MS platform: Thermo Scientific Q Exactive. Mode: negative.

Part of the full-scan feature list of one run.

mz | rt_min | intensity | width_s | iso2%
417.211 | 1.95 | 5.1e4 | 10 | -
200.986 | 1.96 | 7.5e4 | 8 | -
218.979 | 1.97 | 1.6e5 | 9 | -
158.987 | 1.97 | 4.4e4 | 9 | -
315.137 | 2.00 | 3.3e5 | 8 | -
119.976 | 2.00 | 4.2e4 | 60 | -
283.111 | 2.01 | 6.9e4 | 8 | -
95.010 | 2.01 | 5.0e4 | 9 | -
230.997 | 2.05 | 6.3e4 | 9 | -
230.013 | 2.05 | 5.1e4 | 9 | -
229.959 | 2.05 | 4.0e4 | 9 | -
243.992 | 2.06 | 1.2e5 | 16 | -
239.013 | 2.08 | 4.1e4 | 8 | -
217.018 | 2.11 | 5.6e4 | 8 | -
116.907 | 2.11 | 3.8e4 | 8 | -
311.035 | 2.11 | 3.8e4 | 8 | -
118.904 | 2.12 | 3.8e4 | 7 | -
117.004 | 2.13 | 4.5e4 | 16 | -
272.883 | 2.13 | 3.8e4 | 78 | -
95.010 | 2.14 | 5.9e4 | 31 | -
126.953 | 2.15 | 1.8e5 | 8 | -
239.129 | 2.15 | 4.8e4 | 8 | -
497.167 | 2.16 | 1.4e5 | 5 | -
255.088 | 2.17 | 7.8e4 | 5 | -
249.078 | 2.17 | 7.0e4 | 6 | -
207.012 | 2.17 | 6.7e4 | 7 | -
241.072 | 2.19 | 1.2e5 | 5 | -
313.239 | 2.20 | 4.2e4 | 8 | -
84.951 | 2.21 | 4.8e4 | 10 | -
82.954 | 2.22 | 1.3e5 | 8 | -
203.002 | 2.22 | 4.1e4 | 20 | -
160.914 | 2.23 | 6.4e4 | 6 | -
157.914 | 2.23 | 3.8e4 | 7 | -
769.503 | 2.24 | 6.8e4 | 6 | -
158.913 | 2.24 | 4.6e4 | 6 | -
94.951 | 2.25 | 6.1e4 | 18 | -
367.358 | 2.26 | 1.1e5 | 8 | -
94.951 | 2.26 | 5.4e4 | 13 | -
365.343 | 2.26 | 5.3e4 | 6 | -
325.311 | 2.26 | 5.2e4 | 7 | -
353.343 | 2.26 | 4.2e4 | 7 | -
120.987 | 2.26 | 3.8e4 | 11 | -
339.327 | 2.27 | 1.1e5 | 7 | -
337.311 | 2.27 | 5.0e4 | 6 | -
208.976 | 2.27 | 4.9e4 | 7 | -
90.010 | 2.27 | 3.9e4 | 86 | -
297.280 | 2.29 | 1.3e5 | 6 | -
309.280 | 2.29 | 1.0e5 | 6 | -
329.249 | 2.29 | 9.6e4 | 5 | -
200.986 | 2.29 | 7.9e4 | 21 | -
204.008 | 2.29 | 4.4e4 | 5 | -
339.927 | 2.30 | 1.2e5 | 14 | -
305.248 | 2.30 | 1.0e5 | 5 | -
343.285 | 2.31 | 4.0e5 | 6 | -
567.536 | 2.31 | 1.7e5 | 4 | -
150.056 | 2.31 | 1.6e5 | 9 | -
96.960 | 2.31 | 1.5e5 | 20 | -
284.114 | 2.31 | 1.4e5 | 5 | -
269.140 | 2.31 | 7.5e4 | 6 | -
329.270 | 2.31 | 6.9e4 | 6 | -
357.938 | 2.31 | 6.6e4 | 12 | -
295.264 | 2.31 | 4.6e4 | 5 | -
333.001 | 2.31 | 4.2e4 | 5 | -
343.899 | 2.31 | 4.0e4 | 27 | -
168.066 | 2.32 | 1.4e5 | 8 | -
379.252 | 2.32 | 1.4e5 | 6 | -
307.264 | 2.32 | 7.2e4 | 5 | -
145.051 | 2.32 | 5.4e4 | 13 | -
365.267 | 2.32 | 5.1e4 | 4 | -
249.023 | 2.32 | 3.7e4 | 5 | -
122.061 | 2.33 | 4.6e4 | 11 | -
298.943 | 2.34 | 2.7e5 | 2 | -
539.504 | 2.34 | 2.2e5 | 5 | -
915.599 | 2.34 | 1.5e5 | 6 | -
287.612 | 2.34 | 1.1e5 | 5 | -
451.151 | 2.34 | 7.7e4 | 6 | -
118.005 | 2.34 | 4.8e4 | 37 | -
132.057 | 2.34 | 4.7e4 | 11 | -
417.905 | 2.34 | 4.4e4 | 11 | -
283.932 | 2.34 | 3.8e4 | 13 | -
256.367 | 2.35 | 1.3e5 | 5 | -
243.899 | 2.35 | 6.4e4 | 15 | -
221.987 | 2.35 | 5.6e4 | 6 | -
339.290 | 2.35 | 4.1e4 | 8 | -
947.589 | 2.35 | 4.0e4 | 8 | -
182.046 | 2.36 | 3.5e5 | 6 | -
76.970 | 2.36 | 3.4e5 | 14 | -
529.462 | 2.36 | 1.6e5 | 8 | -
511.473 | 2.36 | 1.5e5 | 4 | -
351.221 | 2.36 | 1.5e5 | 5 | -
267.233 | 2.36 | 1.1e5 | 6 | -
177.997 | 2.36 | 9.7e4 | 6 | -
143.991 | 2.36 | 8.4e4 | 51 | -
773.588 | 2.36 | 7.3e4 | 6 | -
248.093 | 2.36 | 6.3e4 | 3 | -
277.217 | 2.36 | 5.6e4 | 8 | -
239.202 | 2.36 | 4.9e4 | 9 | -
337.236 | 2.36 | 4.7e4 | 5 | -
258.240 | 2.36 | 4.6e4 | 4 | -
299.075 | 2.36 | 4.5e4 | 10 | -
447.134 | 2.37 | 3.6e5 | 5 | -
138.056 | 2.37 | 1.2e5 | 9 | -
107.050 | 2.37 | 7.4e4 | 7 | -
301.238 | 2.37 | 6.7e4 | 6 | -
975.619 | 2.37 | 5.9e4 | 6 | -
124.984 | 2.37 | 5.7e4 | 14 | -
851.771 | 2.37 | 5.2e4 | 5 | -
325.275 | 2.37 | 4.7e4 | 5 | -
823.739 | 2.37 | 4.3e4 | 5 | -
249.150 | 2.37 | 3.9e4 | 6 | -
167.037 | 2.37 | 3.7e4 | 5 | -
163.040 | 2.38 | 1.3e5 | 8 | -
288.619 | 2.38 | 8.4e4 | 5 | -
254.031 | 2.38 | 7.0e4 | 5 | -
187.097 | 2.38 | 6.9e4 | 6 | -
271.228 | 2.38 | 6.1e4 | 6 | -
171.012 | 2.38 | 3.8e4 | 8 | -
275.046 | 2.39 | 1.4e5 | 11 | -
277.181 | 2.39 | 8.7e4 | 5 | -
679.317 | 2.39 | 5.6e4 | 7 | -
87.003 | 2.39 | 4.7e4 | 36 | -
311.259 | 2.39 | 3.9e4 | 4 | -
301.217 | 2.40 | 2.6e5 | 8 | -
697.292 | 2.40 | 1.2e5 | 7 | -
136.892 | 2.40 | 6.3e4 | 28 | -
313.239 | 2.40 | 6.2e4 | 6 | -
128.933 | 2.40 | 3.9e4 | 3 | -
214.108 | 2.41 | 1.3e5 | 5 | -
126.936 | 2.41 | 4.9e4 | 4 | -
171.056 | 2.41 | 3.9e4 | 5 | -
154.015 | 2.42 | 2.5e5 | 8 | -
599.489 | 2.42 | 1.6e5 | 8 | -
251.013 | 2.42 | 1.2e5 | 8 | -
701.558 | 2.42 | 9.9e4 | 9 | -
585.329 | 2.42 | 9.7e4 | 6 | -
683.584 | 2.42 | 6.0e4 | 8 | -
115.004 | 2.42 | 5.6e4 | 47 | -
220.147 | 2.42 | 5.3e4 | 12 | -
621.474 | 2.42 | 4.0e4 | 8 | -
293.176 | 2.43 | 2.9e5 | 5 | -
149.024 | 2.43 | 1.6e5 | 9 | -
225.186 | 2.43 | 4.2e4 | 9 | -
236.105 | 2.43 | 4.2e4 | 5 | -
127.004 | 2.44 | 7.7e4 | 3 | -
233.155 | 2.45 | 3.7e5 | 9 | -
655.422 | 2.45 | 3.1e5 | 13 | 10
253.124 | 2.45 | 7.5e4 | 5 | -
715.443 | 2.45 | 4.8e4 | 7 | -
729.589 | 2.45 | 4.5e4 | 8 | -
94.951 | 2.45 | 4.2e4 | 6 | -
296.617 | 2.46 | 8.0e4 | 7 | -
305.024 | 2.46 | 7.6e4 | 7 | -
130.059 | 2.47 | 1.1e5 | 7 | -
91.030 | 2.47 | 5.2e4 | 29 | -
221.082 | 2.48 | 1.5e5 | 6 | -
343.170 | 2.48 | 1.0e5 | 5 | -
265.181 | 2.48 | 7.6e4 | 6 | -
167.037 | 2.48 | 7.0e4 | 10 | -
121.072 | 2.49 | 5.3e4 | 31 | -
117.004 | 2.49 | 4.2e4 | 12 | -
113.024 | 2.50 | 3.2e5 | 6 | -
188.951 | 2.50 | 1.9e5 | 6 | -
190.949 | 2.50 | 1.2e5 | 5 | -
122.025 | 2.50 | 7.9e4 | 14 | -
120.045 | 2.50 | 6.6e4 | 4 | -
248.093 | 2.50 | 6.2e4 | 4 | -
101.981 | 2.50 | 5.7e4 | 24 | -
99.926 | 2.50 | 5.5e4 | 5 | -
401.088 | 2.50 | 5.1e4 | 2 | -
291.196 | 2.50 | 3.9e4 | 5 | -
91.022 | 2.51 | 2.3e5 | 3 | -
164.035 | 2.51 | 1.7e5 | 5 | -
242.176 | 2.51 | 1.0e5 | 7 | -
295.228 | 2.51 | 8.9e4 | 9 | -
383.208 | 2.51 | 8.4e4 | 4 | -
250.003 | 2.51 | 5.5e4 | 7 | -
173.118 | 2.51 | 5.5e4 | 7 | -
93.001 | 2.51 | 5.1e4 | 3 | -
255.197 | 2.51 | 5.1e4 | 3 | -
339.327 | 2.51 | 5.0e4 | 5 | -
225.062 | 2.51 | 4.9e4 | 16 | -
367.213 | 2.52 | 4.2e5 | 5 | -
311.296 | 2.52 | 4.2e5 | 6 | -
149.009 | 2.52 | 3.5e5 | 7 | -
105.989 | 2.52 | 3.4e5 | 48 | -
443.247 | 2.52 | 2.8e5 | 9 | -
297.047 | 2.52 | 2.4e5 | 5 | -
299.259 | 2.52 | 2.3e5 | 5 | -
501.416 | 2.52 | 2.3e5 | 6 | -
498.273 | 2.52 | 1.8e5 | 3 | -
110.958 | 2.52 | 1.5e5 | 6 | -
395.244 | 2.52 | 1.4e5 | 3 | -
166.040 | 2.52 | 1.3e5 | 7 | -
396.348 | 2.52 | 1.3e5 | 5 | -
133.992 | 2.52 | 1.2e5 | 21 | -
749.497 | 2.52 | 1.2e5 | 2 | -
479.338 | 2.52 | 1.2e5 | 5 | -
504.308 | 2.52 | 1.1e5 | 2 | -
371.066 | 2.52 | 1.0e5 | 3 | -
439.246 | 2.52 | 9.7e4 | 5 | -
365.117 | 2.52 | 8.4e4 | 4 | -
132.045 | 2.52 | 8.0e4 | 30 | -
183.139 | 2.52 | 6.1e4 | 3 | -
284.420 | 2.52 | 5.5e4 | 4 | -
147.012 | 2.52 | 5.2e4 | 4 | -
473.384 | 2.53 | 3.7e5 | 7 | -
613.541 | 2.53 | 3.2e5 | 3 | -
467.244 | 2.53 | 3.2e5 | 6 | -
314.078 | 2.53 | 2.5e5 | 4 | -
142.917 | 2.53 | 2.0e5 | 5 | -
641.572 | 2.53 | 2.0e5 | 2 | -
283.114 | 2.53 | 1.9e5 | 3 | -
524.270 | 2.53 | 1.1e5 | 5 | -
768.531 | 2.53 | 8.7e4 | 5 | -
221.155 | 2.53 | 8.5e4 | 9 | -
168.981 | 2.53 | 7.8e4 | 11 | -
179.038 | 2.54 | 3.4e5 | 27 | -
792.575 | 2.54 | 3.2e5 | 5 | -
179.035 | 2.54 | 2.6e5 | 6 | -
211.134 | 2.54 | 2.1e5 | 7 | -
539.252 | 2.54 | 1.7e5 | 7 | -
810.521 | 2.54 | 1.1e5 | 4 | -
254.882 | 2.54 | 1.0e5 | 5 | -
136.991 | 2.54 | 9.6e4 | 11 | -
706.635 | 2.54 | 8.8e4 | 3 | -
404.302 | 2.55 | 3.5e5 | 6 | -
431.337 | 2.55 | 2.7e5 | 8 | -
374.475 | 2.55 | 2.4e5 | 4 | -
434.554 | 2.55 | 2.1e5 | 3 | -
78.941 | 2.55 | 2.0e5 | 8 | -
415.306 | 2.55 | 1.7e5 | 7 | -
215.119 | 2.55 | 1.6e5 | 5 | -
421.333 | 2.55 | 1.5e5 | 4 | -
448.328 | 2.55 | 1.2e5 | 4 | -
218.896 | 2.55 | 5.6e4 | 10 | -
182.825 | 2.55 | 2.3e5 | 4 | -
299.026 | 2.55 | 1.7e5 | 5 | -
180.827 | 2.55 | 1.6e5 | 4 | -
432.341 | 2.55 | 1.3e5 | 3 | -
487.363 | 2.55 | 1.2e5 | 4 | -
122.024 | 2.55 | 5.6e4 | 6 | -
401.291 | 2.56 | 4.2e5 | 7 | -
400.306 | 2.56 | 2.6e5 | 5 | -
722.599 | 2.56 | 1.8e5 | 3 | -
809.518 | 2.56 | 1.7e5 | 4 | -
433.975 | 2.56 | 1.7e5 | 5 | -
293.179 | 2.56 | 1.5e5 | 7 | -
249.052 | 2.56 | 1.2e5 | 6 | -
119.976 | 2.56 | 5.1e4 | 8 | -
694.567 | 2.57 | 4.2e5 | 6 | -
372.275 | 2.57 | 3.6e5 | 8 | -
764.543 | 2.57 | 2.5e5 | 4 | -
669.163 | 2.57 | 2.2e5 | 3 | -
271.228 | 2.57 | 2.2e5 | 7 | -
253.145 | 2.57 | 1.5e5 | 2 | -
763.520 | 2.57 | 5.6e4 | 8 | -
100.856 | 2.57 | 5.1e4 | 7 | -
240.059 | 2.58 | 3.7e5 | 7 | -
687.578 | 2.58 | 3.7e5 | 6 | -
165.894 | 2.58 | 3.5e5 | 7 | -
100.737 | 2.58 | 3.4e5 | 7 | -
715.609 | 2.58 | 3.0e5 | 4 | -
163.896 | 2.58 | 2.7e5 | 8 | -
405.313 | 2.58 | 2.7e5 | 7 | -
269.249 | 2.58 | 2.5e5 | 4 | -
374.013 | 2.58 | 2.4e5 | 5 | -
224.028 | 2.58 | 2.2e5 | 7 | -
184.823 | 2.58 | 1.6e5 | 4 | -
196.073 | 2.58 | 1.5e5 | 4 | -
585.510 | 2.58 | 1.5e5 | 6 | -
747.599 | 2.58 | 1.5e5 | 5 | -
100.869 | 2.58 | 7.2e4 | 7 | -
689.068 | 2.58 | 6.7e4 | 4 | -
94.083 | 2.58 | 5.4e4 | 6 | -
104.458 | 2.58 | 5.3e4 | 6 | -
666.536 | 2.59 | 4.3e5 | 5 | -
470.242 | 2.59 | 3.0e5 | 10 | -
659.547 | 2.59 | 2.2e5 | 6 | -
374.478 | 2.59 | 1.7e5 | 6 | -
421.309 | 2.59 | 1.4e5 | 9 | -
459.333 | 2.59 | 1.3e5 | 8 | -
297.244 | 2.60 | 3.6e5 | 7 | -
358.304 | 2.60 | 3.2e5 | 9 | -
373.260 | 2.60 | 3.0e5 | 7 | -
127.004 | 2.60 | 2.0e5 | 3 | -
137.987 | 2.60 | 1.2e5 | 8 | -
340.203 | 2.60 | 7.0e4 | 4 | -
95.952 | 2.60 | 5.1e4 | 12 | -
368.247 | 2.61 | 3.4e5 | 7 | -
255.363 | 2.61 | 3.2e5 | 7 | -
376.271 | 2.61 | 3.2e5 | 9 | -
457.226 | 2.61 | 2.6e5 | 9 | -
80.940 | 2.61 | 2.3e5 | 8 | -
144.111 | 2.61 | 1.5e5 | 5 | -
371.281 | 2.61 | 1.5e5 | 7 | -
100.986 | 2.61 | 1.2e5 | 6 | -
390.206 | 2.61 | 1.1e5 | 6 | -
451.306 | 2.61 | 1.1e5 | 10 | -
106.041 | 2.62 | 3.8e5 | 3 | -
214.108 | 2.62 | 3.2e5 | 5 | -
333.091 | 2.62 | 2.5e5 | 3 | -
393.269 | 2.62 | 2.5e5 | 3 | -
192.049 | 2.62 | 2.1e5 | 4 | -
496.238 | 2.62 | 1.7e5 | 4 | -
512.268 | 2.62 | 1.6e5 | 2 | -
487.400 | 2.62 | 1.6e5 | 7 | -
97.450 | 2.62 | 1.4e5 | 6 | -
443.223 | 2.62 | 1.4e5 | 6 | -
210.931 | 2.62 | 1.3e5 | 4 | -
119.947 | 2.62 | 1.2e5 | 22 | -
92.050 | 2.62 | 6.4e4 | 4 | -
451.206 | 2.63 | 1.2e5 | 3 | -
228.205 | 2.63 | 1.2e5 | 4 | -
224.056 | 2.63 | 1.1e5 | 6 | -
141.092 | 2.63 | 9.9e4 | 53 | -
298.247 | 2.63 | 9.5e4 | 3 | -
279.124 | 2.63 | 9.3e4 | 5 | -
418.055 | 2.64 | 2.6e5 | 5 | -
159.064 | 2.64 | 2.3e5 | 9 | -
373.045 | 2.64 | 2.2e5 | 13 | -
333.229 | 2.64 | 1.8e5 | 7 | -
461.348 | 2.64 | 1.7e5 | 6 | -
413.197 | 2.64 | 1.4e5 | 6 | -
138.092 | 2.64 | 1.3e5 | 3 | -
347.244 | 2.64 | 1.3e5 | 6 | -
212.129 | 2.64 | 1.0e5 | 3 | -
391.052 | 2.64 | 7.0e4 | 3 | -
199.007 | 2.64 | 3.9e4 | 6 | -
511.220 | 2.65 | 2.3e5 | 11 | -
255.103 | 2.65 | 1.8e5 | 5 | -
403.270 | 2.65 | 1.6e5 | 6 | -
80.894 | 2.65 | 1.3e5 | 5 | -
78.896 | 2.65 | 1.1e5 | 5 | -
283.113 | 2.65 | 1.1e5 | 5 | -
361.480 | 2.65 | 8.2e4 | 5 | -
374.016 | 2.65 | 8.1e4 | 5 | -
148.040 | 2.65 | 7.3e4 | 9 | -
453.204 | 2.65 | 7.1e4 | 3 | -
361.041 | 2.65 | 6.0e4 | 3 | -
163.076 | 2.66 | 3.5e5 | 6 | -
132.045 | 2.66 | 1.3e5 | 6 | -
215.015 | 2.66 | 1.2e5 | 5 | -
100.934 | 2.66 | 1.0e5 | 7 | -
266.078 | 2.66 | 9.3e4 | 2 | -
126.953 | 2.66 | 9.1e4 | 6 | -
299.026 | 2.66 | 8.8e4 | 6 | -
447.063 | 2.66 | 7.2e4 | 13 | -
116.043 | 2.66 | 6.1e4 | 5 | -
421.227 | 2.67 | 2.8e5 | 14 | -
98.025 | 2.67 | 1.8e5 | 9 | -
489.170 | 2.67 | 1.4e5 | 3 | -
487.173 | 2.67 | 1.4e5 | 4 | -
250.145 | 2.67 | 1.1e5 | 10 | -
84.009 | 2.67 | 9.9e4 | 9 | -
181.009 | 2.67 | 9.3e4 | 17 | -
223.134 | 2.67 | 6.9e4 | 6 | -
374.045 | 2.67 | 6.4e4 | 3 | -
510.224 | 2.67 | 6.2e4 | 5 | -
349.202 | 2.67 | 6.1e4 | 4 | -
87.003 | 2.67 | 6.1e4 | 17 | -
95.976 | 2.67 | 5.9e4 | 11 | -
455.219 | 2.67 | 5.7e4 | 2 | -
177.092 | 2.67 | 5.4e4 | 5 | -
173.957 | 2.67 | 5.2e4 | 14 | -
145.087 | 2.68 | 2.0e5 | 5 | -
208.935 | 2.68 | 1.9e5 | 9 | -
118.030 | 2.68 | 1.5e5 | 10 | -
293.179 | 2.68 | 1.5e5 | 6 | -
213.150 | 2.68 | 1.3e5 | 6 | -
132.082 | 2.68 | 1.2e5 | 5 | -
275.046 | 2.68 | 1.1e5 | 4 | -
203.082 | 2.68 | 1.1e5 | 6 | -
309.101 | 2.68 | 1.1e5 | 5 | -
340.203 | 2.68 | 8.2e4 | 5 | -
373.296 | 2.68 | 7.2e4 | 5 | -
123.056 | 2.68 | 7.1e4 | 16 | -
112.999 | 2.68 | 6.1e4 | 2 | -
409.273 | 2.68 | 6.0e4 | 3 | -
249.052 | 2.68 | 5.5e4 | 7 | -
192.030 | 2.68 | 5.3e4 | 4 | -
453.222 | 2.68 | 5.1e4 | 3 | -
74.024 | 2.68 | 5.0e4 | 15 | -
159.103 | 2.68 | 4.8e4 | 31 | -
445.199 | 2.69 | 2.1e5 | 5 | -
96.977 | 2.69 | 1.4e5 | 14 | -
114.936 | 2.69 | 1.1e5 | 5 | -
213.015 | 2.69 | 1.1e5 | 8 | -
138.056 | 2.69 | 1.0e5 | 15 | -
149.061 | 2.69 | 9.2e4 | 6 | -
191.108 | 2.69 | 8.8e4 | 9 | -
151.061 | 2.69 | 7.6e4 | 45 | -
309.174 | 2.69 | 7.6e4 | 7 | -
116.921 | 2.69 | 7.4e4 | 7 | -
110.025 | 2.69 | 6.3e4 | 15 | -
122.022 | 2.69 | 6.1e4 | 2 | -
92.975 | 2.69 | 5.4e4 | 46 | -
157.050 | 2.69 | 5.4e4 | 27 | -
467.102 | 2.69 | 5.3e4 | 2 | -
613.541 | 2.69 | 5.3e4 | 4 | -
181.992 | 2.69 | 5.2e4 | 6 | -
